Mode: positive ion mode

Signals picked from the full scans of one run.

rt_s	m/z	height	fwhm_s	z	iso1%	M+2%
30	158.966	8.3e1	12	-	-	-
37	141.963	1.1e2	6	-	-	-
42	640.891	1.5e2	3	-	-	-
42	225.994	1.4e2	4	-	-	-
42	224.997	1.3e2	4	-	-	-
42	183.969	1.0e2	4	-	-	-
42	184.966	9.8e1	4	-	-	-
42	202.977	6.9e1	2	-	-	-
43	110.003	7.5e2	3	-	-	-
43	223.994	3.3e2	3	-	-	-
43	182.967	2.7e2	4	-	-	-
43	112.009	2.6e2	4	-	-	-
43	140.965	2.3e2	5	-	-	-
43	111.013	2.3e2	4	-	-	-
43	200.978	2.0e2	4	-	-	-
43	213.921	1.9e2	4	-	-	-
43	114.991	1.2e2	4	-	-	-
43	128.024	1.1e2	5	-	-	-
43	639.893	1.1e2	3	-	-	-
43	382.935	1.0e2	3	-	-	-
43	151.039	9.9e1	4	-	-	-
43	671.842	9.9e1	3	1	63	-
43	112.971	8.6e1	4	-	-	-
43	642.881	8.3e1	3	-	-	-
43	670.846	7.8e1	3	-	-	-
43	214.920	6.7e1	4	-	-	-
43	383.935	6.3e1	3	-	-	-
43	444.844	6.1e1	3	-	-	-
44	254.946	1.8e2	4	-	-	-
46	512.789	1.2e2	3	-	-	-
46	1016.569	8.6e1	3	-	-	-
46	746.703	7.8e1	2	-	-	-
46	494.818	7.8e1	2	-	-	-
47	510.791	2.8e2	3	-	-	-
47	426.829	1.9e2	3	-	-	-
47	930.601	1.1e2	2	-	-	-
47	830.656	9.3e1	3	-	-	-
47	680.717	8.2e1	3	-	-	-
47	1268.461	6.8e1	2	-	-	-
47	596.752	6.3e1	3	-	-	-
47	1024.546	5.6e1	3	-	-	-
47	1336.429	5.5e1	3	-	-	-
47	290.849	2.8e3	3	-	-	-
47	206.885	1.6e3	3	-	-	-
47	292.851	9.4e2	3	-	-	-
47	274.879	6.4e2	4	-	-	-
47	526.763	6.1e2	4	1	8	46
47	442.802	4.8e2	4	-	-	-
47	544.736	4.6e2	3	-	-	-
47	460.775	3.3e2	4	-	-	-
47	190.917	2.5e2	3	-	-	-
47	610.725	2.0e2	2	-	-	-
47	694.689	1.8e2	3	-	-	-
47	358.842	1.8e2	3	-	-	-
47	276.878	1.7e2	3	-	-	-
47	678.711	1.4e2	3	-	-	-
47	778.654	1.3e2	4	-	-	-
47	762.676	1.3e2	3	-	-	-
47	696.687	1.1e2	3	-	-	-
47	294.852	1.1e2	4	-	-	-
47	948.573	9.8e1	2	-	-	-
47	1030.538	9.0e1	2	-	-	-
47	710.663	8.9e1	2	-	-	-
47	448.757	8.1e1	3	-	-	-
47	764.675	8.1e1	3	-	-	-
47	364.800	8.1e1	4	-	-	-
47	543.743	7.0e1	2	-	-	-
47	600.709	6.8e1	2	-	-	-
47	1034.538	6.5e1	2	-	-	-
47	962.554	6.3e1	3	-	-	-
47	1072.516	5.9e1	3	1	81	-
47	1006.550	5.8e1	2	-	-	-
47	988.556	5.7e1	2	-	-	-
48	122.925	1.1e3	3	-	-	-
48	458.775	7.9e2	3	-	-	-
48	208.890	5.1e2	3	-	-	-
48	212.850	2.2e2	5	-	-	-
48	124.927	2.2e2	4	-	-	-
48	291.860	1.3e2	3	-	-	-
48	718.623	7.4e1	4	-	-	-
48	1198.472	6.3e1	3	-	-	-
48	376.817	5.9e1	3	-	-	-
49	208.977	1.0e3	3	-	-	-
49	212.854	3.1e2	2	-	-	-
49	214.855	6.6e1	2	-	-	-
49	185.037	7.4e2	2	-	-	-
49	171.022	3.4e2	2	-	-	-
49	105.114	8.6e1	3	-	-	-
50	133.064	8.0e1	2	-	-	-
50	147.080	3.8e2	3	-	-	-
51	305.147	5.3e1	4	-	-	-
51	148.061	5.4e2	3	-	-	-
51	130.050	4.5e2	4	-	-	-
51	258.117	1.3e2	3	-	-	-
51	102.058	1.2e2	4	-	-	-
51	104.073	1.0e2	2	-	-	-
51	186.023	5.9e1	3	-	-	-
52	215.026	1.1e2	4	-	-	-
53	219.032	1.4e2	4	1	8	-
53	203.057	8.2e1	5	-	-	-
54	455.122	3.0e2	3	-	-	-
54	381.083	2.6e2	3	-	-	-
54	138.058	2.3e2	3	-	-	-
54	293.070	3.1e2	3	-	-	-
55	116.072	2.8e2	2	-	-	-
55	276.126	1.4e2	3	-	-	-
55	111.047	6.9e1	2	-	-	-
55	265.020	6.4e1	2	-	-	-
56	148.064	2.3e2	5	-	-	-
56	490.184	2.1e2	5	-	-	-
56	1749.572	5.9e1	2	-	-	-
56	543.138	9.2e2	3	1	21	10
56	325.116	7.5e2	2	1	12	-
56	382.087	5.8e2	6	-	-	-
56	343.130	4.1e2	2	-	-	-
56	335.069	3.6e2	2	-	-	-
56	685.249	1.5e2	3	1	33	-
56	361.142	1.3e2	3	-	-	-
56	783.227	9.5e1	3	-	-	-
57	365.109	6.7e2	6	-	-	-
57	145.053	2.2e2	3	-	-	-
57	505.175	2.1e2	3	-	-	-
57	163.065	1.4e2	2	-	-	-
57	1065.319	1.3e2	5	1	44	-
57	527.165	1.1e2	4	-	-	-
57	123.060	8.4e1	3	-	-	-
57	885.261	5.6e1	3	-	-	-
57	883.770	5.5e1	3	-	-	-
57	109.030	5.5e1	3	-	-	-
57	348.074	6.9e2	2	-	-	-
57	383.086	4.8e2	6	1	18	-
57	723.206	2.9e2	4	1	26	23
57	263.023	2.6e2	4	-	-	-
57	738.163	1.7e2	5	1	50	-
57	325.047	1.4e2	3	-	-	-
57	1065.336	1.3e2	3	1	43	-
57	712.202	1.2e2	3	2	56	-
57	1407.453	9.1e1	3	-	-	-
57	261.046	6.9e1	4	-	-	-
57	441.108	6.4e1	3	-	-	-
58	707.230	1.3e2	4	1	30	-
58	541.141	9.7e1	4	2	39	-
58	476.171	9.0e1	5	-	-	-
58	396.040	9.5e1	8	-	-	-
58	130.054	7.5e1	9	-	-	-
58	275.998	6.1e1	7	-	-	-
59	531.070	5.8e1	6	-	-	-
60	247.049	7.9e1	10	-	-	-
60	517.015	6.4e1	4	-	-	-
60	127.044	5.9e1	4	-	-	-
60	460.209	5.3e1	3	-	-	-
61	118.089	7.0e1	4	-	-	-
66	277.039	6.2e1	3	-	-	-
67	277.977	9.9e1	7	-	-	-
67	322.976	6.9e1	6	-	-	-
77	118.090	8.4e1	4	-	-	-
78	348.074	7.7e2	3	-	-	-
78	277.035	6.1e1	3	-	-	-
79	364.072	6.7e1	3	-	-	-
80	185.015	6.8e1	4	1	18	-
83	185.012	5.4e1	4	-	-	-
85	150.062	1.1e2	5	-	-	-
85	133.036	6.9e1	5	-	-	-
89	169.018	8.9e1	3	-	-	-
89	242.995	6.5e1	3	-	-	-
90	393.990	2.3e2	3	-	-	-
90	337.094	2.0e2	3	1	24	-
90	139.006	1.6e2	4	-	-	-
90	438.988	1.6e2	3	-	-	-
90	129.021	1.9e2	3	-	-	-
90	437.983	1.6e2	3	-	-	-
90	111.011	6.1e1	3	-	-	-
91	437.977	1.4e2	5	-	-	-
98	141.964	7.0e1	23	-	-	-
100	123.047	1.8e2	8	-	-	-
101	165.059	2.1e2	8	-	-	-
109	322.089	2.1e2	3	2	25	-
109	330.068	6.2e1	4	-	-	-
110	332.142	1.8e2	3	-	-	-
110	113.037	7.6e1	3	-	-	-
113	307.082	4.8e2	4	2	31	-
113	613.166	3.8e2	3	1	25	-
113	165.058	2.8e2	4	-	-	-
113	308.088	1.4e2	4	-	-	-
113	136.078	1.4e2	3	-	-	-
113	484.126	1.4e2	4	-	-	-
113	666.081	6.5e1	3	-	-	-
113	123.047	6.2e1	3	-	-	-
113	147.049	5.3e1	4	-	-	-
113	182.085	3.8e2	3	1	14	-
113	101.025	1.2e2	3	-	-	-
113	130.054	7.4e1	4	-	-	-
113	408.006	6.6e1	3	-	-	-
114	346.060	1.0e2	4	-	-	-
118	132.105	2.0e2	3	-	-	-
118	348.079	1.4e2	3	-	-	-
119	269.113	1.9e2	3	-	-	-
119	136.066	1.8e2	4	-	-	-
123	132.103	3.5e2	3	-	-	-
123	152.061	9.1e1	3	-	-	-
127	346.120	5.8e1	2	-	-	-
153	166.087	5.0e2	2	-	-	-
153	120.082	3.7e2	4	-	-	-
153	167.096	7.3e1	2	-	-	-
159	384.120	5.4e1	3	-	-	-
164	219.139	7.3e1	4	-	-	-
167	219.058	5.7e1	3	-	-	-
176	474.181	2.2e2	3	1	17	-
184	501.130	8.2e1	3	-	-	-
184	113.967	6.2e1	76	-	-	-
186	235.149	2.4e2	3	-	-	-
188	448.200	2.5e2	3	-	-	-
190	293.170	7.1e1	3	-	-	-
192	188.074	3.8e2	3	1	14	-
192	205.102	1.3e2	3	-	-	-
193	273.141	1.3e2	3	-	-	-
214	277.174	7.0e1	3	-	-	-
216	693.088	6.2e1	3	1	26	-
216	581.153	2.2e3	3	1	29	8
222	130.972	5.5e1	27	-	-	-
227	603.139	5.6e1	3	-	-	-
228	581.149	5.1e3	3	-	-	-
228	582.161	1.6e3	3	1	27	7
228	580.154	1.4e2	3	-	-	-
228	613.146	1.4e2	4	-	-	-
228	563.150	9.0e1	4	-	-	-
228	1161.313	7.3e1	2	1	64	-
228	1214.210	6.2e1	3	1	103	-
228	607.615	5.3e1	4	-	-	-
228	579.141	8.1e1	5	-	-	-
228	634.069	5.6e1	5	-	-	-
230	406.174	5.7e1	10	-	-	-
231	583.172	1.4e2	3	-	-	-
232	245.192	5.7e1	3	-	-	-
233	565.159	2.2e3	3	1	28	-
233	547.155	5.7e1	3	-	-	-
235	611.165	2.9e3	3	1	27	8
235	449.112	7.7e1	2	-	-	-
235	664.083	7.5e1	3	-	-	-
235	610.163	7.1e1	2	-	-	-
235	665.089	6.5e1	3	-	-	-
235	643.167	5.6e1	3	-	-	-
239	422.169	5.6e1	5	-	-	-
240	595.172	7.8e1	3	-	-	-
244	566.164	2.2e3	3	1	24	4
244	1182.235	5.9e1	3	1	116	-
244	547.153	2.1e2	4	1	25	-
245	956.146	5.8e1	2	-	-	-
245	340.081	4.3e2	3	1	15	-
245	730.059	1.1e2	3	1	49	-
245	434.024	6.1e1	3	-	-	-
246	437.996	6.1e1	5	-	-	-
247	449.112	7.8e2	3	1	25	7
250	565.159	2.5e3	3	1	30	7
253	595.172	9.0e2	3	1	27	-
255	236.188	2.8e2	4	-	-	-
257	648.084	6.7e1	3	-	-	-
257	595.170	2.8e3	3	1	30	8
257	433.119	8.4e1	3	-	-	-
260	480.229	2.5e2	4	1	38	6
263	565.162	5.8e1	5	-	-	-
263	757.207	8.9e2	3	1	38	11
265	787.216	2.4e3	3	1	38	12
265	482.246	1.3e2	2	1	34	-
265	625.181	3.3e3	3	1	29	-
267	535.151	2.5e2	3	1	26	7
267	480.229	2.1e2	2	1	31	-
270	482.243	7.7e1	3	-	-	-
271	653.149	5.5e1	4	-	-	-
271	683.156	4.5e2	3	1	37	-
273	595.175	1.3e2	4	1	33	-
273	433.119	1.3e2	2	-	-	-
278	581.152	6.6e1	4	1	28	-
278	339.078	1.3e2	3	-	-	-
279	503.197	3.2e2	3	1	31	-
279	669.177	9.1e1	3	-	-	-
279	538.231	8.5e1	3	-	-	-
279	341.144	8.5e1	2	-	-	-
280	520.201	9.4e1	3	-	-	-
281	787.221	5.3e1	3	-	-	-
281	147.048	1.5e2	3	-	-	-
283	463.131	1.5e2	2	-	-	-
284	450.122	1.6e2	3	-	-	-
284	449.113	6.9e2	3	-	-	-
285	339.078	6.3e1	4	-	-	-
286	321.068	8.7e1	3	-	-	-
291	801.235	4.6e3	3	1	38	10
291	854.155	7.4e1	4	-	-	-
291	855.155	6.7e1	4	1	36	24
291	147.048	6.3e1	3	1	18	-
291	177.062	1.0e2	4	-	-	-
292	741.212	6.5e2	3	1	38	11
292	177.058	8.9e1	4	-	-	-
292	331.087	2.5e2	4	-	-	-
292	493.140	2.4e2	4	1	26	-
293	771.223	3.7e3	3	1	34	11
294	655.196	1.6e2	3	1	33	-
297	579.176	8.9e1	3	-	-	-
299	182.197	5.4e1	3	-	-	-
302	639.199	9.8e2	3	-	-	-
303	610.190	6.0e1	4	-	-	-
305	578.166	6.6e1	4	-	-	-
306	577.165	2.0e2	4	1	32	-
307	741.202	6.3e1	3	-	-	-
308	595.177	6.2e1	3	-	-	-
309	801.231	9.3e1	5	-	-	-
310	771.230	9.3e1	5	1	55	-
312	433.118	5.9e1	2	-	-	-
314	353.094	1.4e2	3	-	-	-
316	859.207	4.1e2	3	1	38	15
317	829.196	5.6e1	5	-	-	-
318	493.131	3.7e3	4	1	32	-
318	985.273	6.8e2	2	1	48	20
318	1038.190	1.0e2	3	-	-	-
318	492.131	1.0e2	3	-	-	-
318	331.089	9.3e1	3	1	18	-
318	588.086	7.2e1	3	-	-	-
318	592.065	6.1e1	3	1	42	-
319	214.185	1.3e2	4	-	-	-
320	463.130	5.0e2	3	1	23	-
320	507.121	8.2e1	4	-	-	-
323	128.956	6.0e1	61	-	-	-
330	831.244	1.3e2	3	1	42	-
331	493.140	1.8e2	3	-	-	-
332	689.217	3.8e2	3	-	-	-
334	801.240	6.3e1	3	-	-	-
340	801.233	1.3e2	3	-	-	-
343	689.217	4.3e2	4	1	36	8
345	771.228	6.5e1	3	-	-	-
347	411.044	5.8e1	4	-	-	-
360	113.968	7.0e1	165	-	-	-
367	128.956	5.6e1	30	-	-	-
368	689.216	6.3e1	6	1	44	15
383	130.971	7.3e1	83	1	15	-
384	761.242	1.2e2	4	-	-	-
402	128.955	6.0e1	37	-	-	-
425	331.085	4.9e2	3	-	-	-
425	332.093	1.2e2	4	-	-	-
427	527.159	2.4e2	4	1	33	-
427	113.968	6.8e1	64	-	-	-
429	364.139	1.3e2	4	-	-	-
430	275.204	4.0e2	4	1	26	-
430	293.216	2.3e2	4	1	19	-
430	710.374	1.6e2	3	1	67	-
430	351.219	1.5e2	3	-	-	-
430	195.143	1.1e2	4	1	16	-
430	383.158	6.1e1	2	-	-	-
435	130.970	6.4e1	35	-	-	-
438	527.159	1.7e2	5	-	-	-
439	128.955	5.7e1	33	-	-	-
441	113.967	6.3e1	26	-	-	-
455	295.231	3.1e2	4	1	23	4
455	195.141	2.1e2	5	1	16	-
455	366.156	8.5e1	5	-	-	-
456	353.234	1.9e2	4	-	-	-
456	195.143	1.8e2	5	1	19	-
456	266.068	1.1e2	4	-	-	-
456	307.093	1.0e2	5	-	-	-
456	714.412	2.2e2	5	1	71	29
457	149.138	7.0e1	4	-	-	-
461	482.238	1.3e2	3	1	48	-
461	238.070	9.1e1	5	-	-	-
462	179.146	2.6e2	3	-	-	-
462	161.136	2.3e2	4	1	14	-
462	197.159	8.5e1	4	-	-	-
470	113.967	6.9e1	192	-	-	-
475	130.971	7.4e1	98	-	-	-
492	186.963	5.5e1	44	-	-	-
505	158.966	1.5e2	370	-	-	-
516	128.955	6.3e1	102	-	-	-
542	112.018	5.6e1	87	-	-	-
546	432.244	2.4e2	6	1	30	7
546	404.214	1.1e2	3	-	-	-
546	121.068	7.9e1	5	-	-	-
546	474.255	7.5e1	5	-	-	-
547	387.182	8.8e2	5	1	29	6
547	105.072	1.2e2	4	-	-	-
547	790.393	7.1e1	2	-	-	-
547	466.229	5.8e1	4	-	-	-
547	418.228	1.2e2	6	-	-	-
550	141.966	5.4e1	21	-	-	-
593	183.089	5.4e1	4	-	-	-
604	415.219	7.1e1	5	-	-	-
605	460.279	6.5e1	5	1	30	-
619	694.410	1.1e2	5	-	-	-
619	699.367	7.8e1	5	1	45	-
619	730.294	7.5e1	4	1	67	23
619	367.151	6.5e1	5	2	47	-
620	353.274	2.2e2	5	1	26	-
620	659.375	8.4e1	4	1	31	-
620	497.317	1.1e2	5	1	24	-
626	476.284	1.9e2	5	1	25	-
629	518.330	6.6e2	5	1	29	-
636	353.276	1.7e2	6	1	28	-
636	694.409	8.6e1	5	1	35	-
636	730.292	6.0e1	5	1	52	-
637	335.264	5.5e1	8	-	-	-
640	476.281	1.6e2	2	1	25	-
644	518.330	3.7e2	6	1	33	-
658	277.222	2.3e2	5	1	19	-
